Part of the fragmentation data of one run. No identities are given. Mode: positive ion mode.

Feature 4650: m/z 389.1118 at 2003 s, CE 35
**vs (>70%)** 296.9476
**s (30-70%)** 371.2251
**m (10-30%)** 325.1400; 343.1063; 149.0766; 325.9384; 344.1951; 313.2166
**w (<10%)** 227.0494; 370.3130; 259.0447; 222.9518; 195.2523; 285.1141; 121.0200; 353.2895; 225.2025; 315.2800

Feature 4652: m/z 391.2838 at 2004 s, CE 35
**vs (>70%)** 149.0719
**s (30-70%)** 278.8546
**m (10-30%)** 167.0061; 326.9204; 298.0063; 299.0370; 372.9818; 344.9459; 297.1002; 371.8783; 260.9364; 259.9819
**w (<10%)** 150.1457; 355.2519; 346.0686; 123.1407; 374.2536; 329.0329

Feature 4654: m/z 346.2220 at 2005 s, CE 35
**vs (>70%)** 282.8852; 328.2098
**m (10-30%)** 301.2120; 329.0685; 310.2991; 337.0653; 155.1892; 305.0113; 228.1440; 338.6955; 265.2404
**w (<10%)** 169.1999; 137.0022; 269.1200; 156.8701; 253.2908; 297.2323; 325.6888

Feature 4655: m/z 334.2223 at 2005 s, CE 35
**vs (>70%)** 288.9865
**s (30-70%)** 315.9314; 288.2746; 325.0836; 111.1147
**m (10-30%)** 115.1417; 113.1169; 293.1225; 318.9132; 260.0943; 271.1983; 230.8618; 156.9746; 298.7933; 183.2009; 163.0703; 97.0085; 313.9841

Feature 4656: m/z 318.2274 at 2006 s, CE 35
**vs (>70%)** 272.8874
**s (30-70%)** 300.0907; 254.8125; 301.0162; 239.1467
**m (10-30%)** 277.0772; 215.0210; 137.1688; 159.0053
**w (<10%)** 309.1998; 283.1955; 282.2854; 141.1836; 277.9889; 276.2206; 297.7327; 96.9952; 170.1861

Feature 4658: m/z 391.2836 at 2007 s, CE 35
**vs (>70%)** 149.0320
**s (30-70%)** 278.9280
**m (10-30%)** 167.0163; 298.0779; 327.1385; 373.1349; 299.1012; 345.0418; 297.1243
**w (<10%)** 372.2106; 309.1275; 346.0149; 374.2967; 354.9998; 169.0685; 150.1156; 326.1569; 151.0678

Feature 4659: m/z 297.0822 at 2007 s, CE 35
**vs (>70%)** 281.1548
**w (<10%)** 279.1750

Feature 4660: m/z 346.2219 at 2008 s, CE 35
**vs (>70%)** 283.0001
**s (30-70%)** 328.1577; 301.0934
**m (10-30%)** 300.3154; 310.2392; 337.0117; 329.1464; 171.1281; 204.9797
**w (<10%)** 327.3224; 225.2628; 241.2096; 255.0244; 304.9938; 168.9442; 287.1315; 241.9835; 200.8822

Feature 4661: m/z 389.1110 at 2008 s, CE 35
**vs (>70%)** 296.9022
**s (30-70%)** 371.1997; 325.0612
**m (10-30%)** 343.0938; 326.1710; 149.0468
**w (<10%)** 372.3488; 307.2064; 166.9181; 344.2128; 222.8697; 301.3431; 348.1088; 189.1118; 151.1632; 225.1524; 352.9152; 152.0273

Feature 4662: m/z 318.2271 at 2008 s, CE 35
**vs (>70%)** 273.0635
**s (30-70%)** 255.0883; 301.0690; 300.0950
**m (10-30%)** 239.1874; 277.0107; 137.1582; 237.1847; 214.8613; 282.8419; 297.2666; 141.1226
**w (<10%)** 281.7336; 274.1444; 254.2944; 213.1156; 123.1270; 298.0830

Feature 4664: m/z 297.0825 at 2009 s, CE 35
**vs (>70%)** 281.1094
**m (10-30%)** 282.1474
**w (<10%)** 279.2108; 254.9627

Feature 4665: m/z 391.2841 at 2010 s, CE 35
**vs (>70%)** 148.9629
**s (30-70%)** 279.0261
**m (10-30%)** 167.1346; 373.1156; 298.9552
**w (<10%)** 345.2328; 373.7174; 297.1124; 331.3890

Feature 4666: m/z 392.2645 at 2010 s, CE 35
**vs (>70%)** 149.0603
**s (30-70%)** 150.0436; 346.7078; 329.1512; 374.0355
**m (10-30%)** 279.8916; 123.0856; 299.9734; 167.0489; 347.3765; 341.3174; 279.1552; 168.1379; 351.1699
**w (<10%)** 156.9766; 328.3802; 295.2209; 311.2086

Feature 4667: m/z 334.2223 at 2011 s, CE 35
**vs (>70%)** 316.2176; 270.8298; 289.1737
**s (30-70%)** 317.0266; 292.9453; 287.7518
**m (10-30%)** 177.1094; 111.0659; 298.3174; 291.0522; 123.0899; 139.0106; 214.7747; 230.8522; 273.9788; 228.1560; 115.0377
**w (<10%)** 250.9987

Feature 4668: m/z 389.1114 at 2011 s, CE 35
**vs (>70%)** 297.0177
**s (30-70%)** 370.8748; 324.9669
**m (10-30%)** 326.0754; 343.0756; 312.9733
**w (<10%)** 307.2297; 348.0334; 353.3350; 344.0901; 166.8419; 372.2543; 281.0342; 139.0689; 223.1834; 253.2904; 189.1140; 308.2890

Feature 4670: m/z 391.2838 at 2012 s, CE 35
**vs (>70%)** 149.1234
**m (10-30%)** 279.1229; 166.9992; 297.9835; 298.9194; 372.2039; 326.9507; 373.0730; 296.9897
**w (<10%)** 259.7083; 344.9416; 150.1174; 309.0648; 328.0242; 354.9876; 311.0452; 349.9089; 346.0958

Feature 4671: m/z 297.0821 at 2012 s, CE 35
**vs (>70%)** 281.0730
**w (<10%)** 279.2812

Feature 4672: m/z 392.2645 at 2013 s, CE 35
**vs (>70%)** 149.0345
**s (30-70%)** 346.7015; 150.0179; 374.1562; 329.1321; 280.2425; 375.2423
**m (10-30%)** 279.3316; 123.0659; 260.2872; 347.3802; 157.0498; 168.1435; 297.9628; 294.7398; 151.0278; 239.0016; 328.3906

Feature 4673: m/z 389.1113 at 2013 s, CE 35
**vs (>70%)** 297.0289
**m (10-30%)** 325.0075; 370.9856; 343.1200; 326.2764; 307.7758
**w (<10%)** 372.3625; 370.3201; 353.1618; 166.8258; 375.0889; 285.1990; 342.2000; 347.7177; 315.3313; 235.0641; 379.8919; 312.8536

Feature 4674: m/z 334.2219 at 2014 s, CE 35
**vs (>70%)** 316.2180; 289.0255; 271.0883
**s (30-70%)** 113.1003; 317.1195
**m (10-30%)** 170.8234; 111.0810; 98.9746; 123.0712; 293.0275; 288.0549; 157.1342; 324.8101; 289.9229; 299.1047; 153.2020; 253.1601
**w (<10%)** 229.1256

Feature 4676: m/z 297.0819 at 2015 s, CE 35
**vs (>70%)** 281.0997
**m (10-30%)** 282.1730
**w (<10%)** 279.3389

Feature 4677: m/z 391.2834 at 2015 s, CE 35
**vs (>70%)** 149.1117
**s (30-70%)** 278.9023
**m (10-30%)** 167.0172; 298.9156
**w (<10%)** 260.2037; 260.9278; 373.2863; 374.2445; 328.0865; 354.9922; 349.9526; 297.1675; 327.3204; 381.8773

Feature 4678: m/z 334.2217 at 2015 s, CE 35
**vs (>70%)** 270.8946; 288.9843; 316.1693
**s (30-70%)** 316.8975; 293.0988; 288.1736
**m (10-30%)** 298.8060; 211.2283; 157.0363; 101.0277; 113.1530; 231.0072; 171.0986; 173.1898; 139.0095; 318.2143; 313.1721; 324.7827

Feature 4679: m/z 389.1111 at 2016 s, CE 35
**vs (>70%)** 297.0321
**s (30-70%)** 325.0198; 326.2064
**m (10-30%)** 343.0486; 371.2145; 344.2856; 370.3264; 149.1241; 167.0696
**w (<10%)** 347.4246; 366.2018; 369.0920; 313.2655; 169.0212; 330.7647; 156.8312; 353.2023; 223.1798

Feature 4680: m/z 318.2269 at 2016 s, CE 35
**vs (>70%)** 219.1374
**s (30-70%)** 272.9927; 300.9957
**m (10-30%)** 255.1185; 283.0416; 277.0049; 239.1128
**w (<10%)** 299.9294; 272.0162; 159.0530; 179.0835; 137.0804; 97.1327; 253.8997; 112.9810; 214.8395; 276.3274; 294.9383

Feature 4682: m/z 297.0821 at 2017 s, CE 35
**vs (>70%)** 281.0678
**m (10-30%)** 282.0555; 279.1886
**w (<10%)** 251.2108

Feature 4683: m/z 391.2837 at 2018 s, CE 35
**vs (>70%)** 148.9883
**s (30-70%)** 279.0912
**m (10-30%)** 167.1271; 373.0754; 260.2435
**w (<10%)** 299.1330; 260.8789; 346.0549; 345.1559; 328.2401; 355.1235; 331.3094

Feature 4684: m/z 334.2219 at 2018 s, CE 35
**vs (>70%)** 270.9020
**s (30-70%)** 288.8774; 316.1460; 293.0601
**m (10-30%)** 316.9512; 123.1073; 302.1055; 153.1783; 113.1238; 99.0982; 156.9700; 205.2479; 298.9685; 254.1550; 187.0149
**w (<10%)** 141.0661; 311.8120; 285.0376

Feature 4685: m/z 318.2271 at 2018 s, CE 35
**vs (>70%)** 272.8655
**s (30-70%)** 255.0254
**m (10-30%)** 301.0913; 300.1742; 239.1246; 237.1133; 282.9751
**w (<10%)** 214.9661; 274.0664; 141.0198; 246.0804; 195.0134; 278.2226; 122.9877; 101.0395; 173.1232; 156.8344; 282.0791

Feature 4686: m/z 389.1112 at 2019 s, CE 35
**vs (>70%)** 296.9352
**s (30-70%)** 371.0534
**m (10-30%)** 343.2484; 149.1080
**w (<10%)** 326.2015; 324.9901; 344.1149; 307.3488; 313.3072; 338.0381; 178.1537; 380.0984; 372.2339; 183.2123; 311.8568; 223.2159; 368.7381; 191.1738

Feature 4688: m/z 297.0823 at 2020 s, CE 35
**vs (>70%)** 281.0570
**m (10-30%)** 282.0905
**w (<10%)** 279.2540; 254.9736

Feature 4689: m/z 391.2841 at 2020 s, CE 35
**vs (>70%)** 149.1481
**m (10-30%)** 278.9647; 167.0262; 373.1050; 299.1374
**w (<10%)** 259.9424; 328.1562; 346.0972; 374.4317; 297.0730; 373.8164; 230.9900; 237.0195; 215.2117

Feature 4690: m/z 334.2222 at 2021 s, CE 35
**vs (>70%)** 316.3634; 288.9912
**s (30-70%)** 270.6967; 271.3370
**m (10-30%)** 112.9579; 288.0340; 111.0885; 153.1857; 317.1952; 293.3047; 206.1398; 97.1109
**w (<10%)** 243.1556; 99.0009; 166.1828; 241.2279; 261.1186; 187.0634

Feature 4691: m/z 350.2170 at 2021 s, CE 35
**vs (>70%)** 332.0609
**s (30-70%)** 304.8354; 286.7640; 309.1901; 333.1235
**m (10-30%)** 219.9936; 318.7999; 276.1653; 279.1588; 341.2278; 274.3238
**w (<10%)** 270.8532; 269.0623; 157.0060; 136.9467; 191.1794; 314.7302; 267.7776

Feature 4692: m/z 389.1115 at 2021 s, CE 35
**vs (>70%)** 296.9605
**s (30-70%)** 371.0644
**m (10-30%)** 325.0656; 372.1991; 343.0110
**w (<10%)** 166.8879; 149.0649; 344.0277; 326.3170; 353.1038; 307.0768; 281.2659; 346.7908; 289.2099; 228.9532; 267.1281; 197.0614; 223.9130

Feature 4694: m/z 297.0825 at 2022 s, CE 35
**vs (>70%)** 281.0975
**m (10-30%)** 282.1052
**w (<10%)** 279.2491; 278.1798

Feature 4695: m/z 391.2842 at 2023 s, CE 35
**vs (>70%)** 149.0942
**s (30-70%)** 278.9415
**m (10-30%)** 166.9977; 260.0228; 373.2054
**w (<10%)** 299.0246; 350.1025; 297.0182; 327.2548; 346.0762; 113.1520; 310.0682

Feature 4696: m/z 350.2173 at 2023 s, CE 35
**vs (>70%)** 332.1715
**s (30-70%)** 305.0580; 341.6826
**m (10-30%)** 111.0947; 276.2244; 113.1083; 314.9533; 287.1420; 123.0451
**w (<10%)** 290.8871; 333.1725; 156.8947; 334.9197; 208.7545; 286.3034; 226.2485; 308.8394; 314.2847

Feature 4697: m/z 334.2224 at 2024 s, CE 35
**vs (>70%)** 316.0333; 288.8524
**s (30-70%)** 271.0800; 260.2338
**m (10-30%)** 110.9641; 113.1377; 293.1458; 317.0596; 123.1018; 252.9700; 171.1075; 153.0782; 99.1243; 257.1252; 230.2742; 311.1467; 291.7874; 97.0170

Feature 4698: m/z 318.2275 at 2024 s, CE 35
**vs (>70%)** 273.1388
**s (30-70%)** 255.2195; 219.1721; 159.0604; 277.0446
**m (10-30%)** 282.8921; 239.1205; 275.0396; 179.1849; 137.1531; 236.9747
**w (<10%)** 123.0508; 221.0703; 95.1278; 301.3413; 138.9955; 101.0380; 251.2516

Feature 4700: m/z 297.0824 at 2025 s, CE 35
**vs (>70%)** 281.0761
**m (10-30%)** 282.0685
**w (<10%)** 279.2111; 254.8958; 278.2005

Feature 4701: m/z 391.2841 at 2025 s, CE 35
**vs (>70%)** 149.0056
**s (30-70%)** 279.0866
**m (10-30%)** 166.9724
**w (<10%)** 373.0527; 299.1000; 374.3120; 328.1625; 345.1931; 346.1396; 310.2497; 298.2088

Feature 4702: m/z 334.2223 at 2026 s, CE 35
**vs (>70%)** 315.9733; 288.8499
**s (30-70%)** 270.9115; 113.1084; 293.0077
**m (10-30%)** 259.9380; 123.0874; 171.0787; 316.9112; 96.9182; 255.0578; 215.0129
**w (<10%)** 137.0247; 192.8840; 101.1325; 288.0151; 99.0927; 159.1739

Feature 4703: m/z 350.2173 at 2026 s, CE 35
**vs (>70%)** 332.0894
**s (30-70%)** 305.1090; 309.0869; 320.2304
**m (10-30%)** 333.2664; 111.0989; 157.0616; 245.1299; 330.0126; 220.0824; 287.2167; 270.8233; 327.0262; 292.2562; 334.8300; 276.1620; 293.2949; 288.0248

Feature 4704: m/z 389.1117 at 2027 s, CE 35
**vs (>70%)** 296.9683
**s (30-70%)** 371.1855
**m (10-30%)** 343.0141; 325.1510; 149.0627; 326.2135; 307.3527; 167.0970
**w (<10%)** 344.1118; 353.1187; 329.2691; 281.0714; 224.9368; 372.2666; 313.2742; 207.2438; 327.1908; 247.1168

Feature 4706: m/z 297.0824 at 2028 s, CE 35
**vs (>70%)** 281.0412
**m (10-30%)** 282.1126
**w (<10%)** 279.2611

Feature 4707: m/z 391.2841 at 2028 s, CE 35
**vs (>70%)** 149.0128
**s (30-70%)** 167.0164; 279.0313
**m (10-30%)** 298.9497
**w (<10%)** 373.1599; 374.0863; 327.9164; 346.2706; 350.1723; 297.0913; 331.0880

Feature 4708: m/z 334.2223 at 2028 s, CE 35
**vs (>70%)** 315.9930; 270.8859; 289.0263
**s (30-70%)** 293.0278; 123.0325
**m (10-30%)** 316.7892; 113.1296; 111.1150; 260.2592; 171.0706; 169.1520; 292.1225; 235.0110; 255.1139; 214.8841; 314.1723
**w (<10%)** 100.9331; 319.0278

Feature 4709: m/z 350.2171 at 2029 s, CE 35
**vs (>70%)** 332.1965
**s (30-70%)** 305.0419; 287.0066; 291.0624; 276.2601
**m (10-30%)** 175.1964; 219.9302; 123.0916; 341.7691; 243.2601; 304.1695; 306.2721; 277.9355; 268.8782; 322.3465; 334.9695; 277.1278; 290.1831

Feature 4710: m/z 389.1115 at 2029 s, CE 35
**vs (>70%)** 296.9443
**s (30-70%)** 325.0679; 370.7931; 343.1561
**m (10-30%)** 326.0708; 149.1003; 307.0644
**w (<10%)** 255.1678; 372.2304; 344.1459; 166.9876; 330.3127; 342.3077; 197.0330; 223.1146; 341.2853; 353.0977; 312.2937

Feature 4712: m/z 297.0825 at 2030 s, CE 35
**vs (>70%)** 281.1037
**m (10-30%)** 282.1217
**w (<10%)** 279.2871

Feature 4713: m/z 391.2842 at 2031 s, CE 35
**vs (>70%)** 149.1180
**s (30-70%)** 279.0584
**m (10-30%)** 166.9883
**w (<10%)** 299.1530; 372.8663; 259.0707; 349.8390; 356.0554; 327.3315; 259.8385; 345.9175

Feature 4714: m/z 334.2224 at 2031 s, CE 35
**vs (>70%)** 316.0728; 289.0681
**m (10-30%)** 111.0727; 271.0027; 113.1346; 96.9981; 293.0305; 123.0802; 317.1780; 298.3544; 299.0524; 214.9781; 109.1368
**w (<10%)** 157.0113; 285.0109; 303.2417; 256.8419; 255.0690

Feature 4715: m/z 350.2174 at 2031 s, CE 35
**vs (>70%)** 332.1203
**s (30-70%)** 304.7813; 287.1689
**m (10-30%)** 309.2881; 111.0526; 276.1909; 334.8890; 314.7854; 303.7858; 119.0763; 329.7495; 333.0982; 294.1111; 348.2446
**w (<10%)** 186.9545; 321.9930; 159.1801; 259.9631

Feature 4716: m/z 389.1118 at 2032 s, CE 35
**vs (>70%)** 296.9597
**s (30-70%)** 324.9756; 371.2428
**m (10-30%)** 342.8216; 149.1656; 326.2063; 166.7964
**w (<10%)** 361.1379; 307.2582; 344.1503; 372.2044; 353.1364; 123.1327; 141.1376; 170.9502; 174.1116; 223.2011; 234.0310

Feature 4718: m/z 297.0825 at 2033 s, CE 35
**vs (>70%)** 281.0967
**m (10-30%)** 282.1210
**w (<10%)** 279.2524

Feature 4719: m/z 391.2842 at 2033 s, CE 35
**vs (>70%)** 149.0533
**s (30-70%)** 278.9511
**m (10-30%)** 167.0756; 373.1476
**w (<10%)** 260.7783; 298.9003; 259.9452; 327.8031; 346.0511; 297.0372; 349.9572; 374.1937; 345.1103; 112.8734

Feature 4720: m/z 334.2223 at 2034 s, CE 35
**vs (>70%)** 288.8110; 316.1133
**s (30-70%)** 271.2490; 259.9461
**m (10-30%)** 252.8826; 293.0457; 96.9894; 171.1420; 317.1588; 325.0682; 195.1724; 111.0624; 123.0630; 203.0753
**w (<10%)** 306.3087; 239.7477; 137.1184; 180.8588

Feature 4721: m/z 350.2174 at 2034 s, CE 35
**vs (>70%)** 332.1669
**s (30-70%)** 304.2185
**m (10-30%)** 291.1684; 333.1341; 276.1046; 287.0496; 220.2699; 185.1034; 315.2891; 219.2440; 309.1001; 305.0973; 314.3452; 327.0979; 292.3011; 329.7801; 285.9062; 302.9079

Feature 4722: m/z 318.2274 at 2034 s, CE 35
**vs (>70%)** 272.9627
**s (30-70%)** 254.9214; 301.0637; 300.1838
**m (10-30%)** 272.3016; 239.1282; 159.0428; 215.1528; 282.8312; 274.2290
**w (<10%)** 155.0655; 141.1287; 137.1517; 277.0100; 179.1591; 111.0255; 97.0374; 123.1045

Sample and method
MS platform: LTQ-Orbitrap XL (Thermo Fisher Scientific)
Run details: a blank or control run
Study: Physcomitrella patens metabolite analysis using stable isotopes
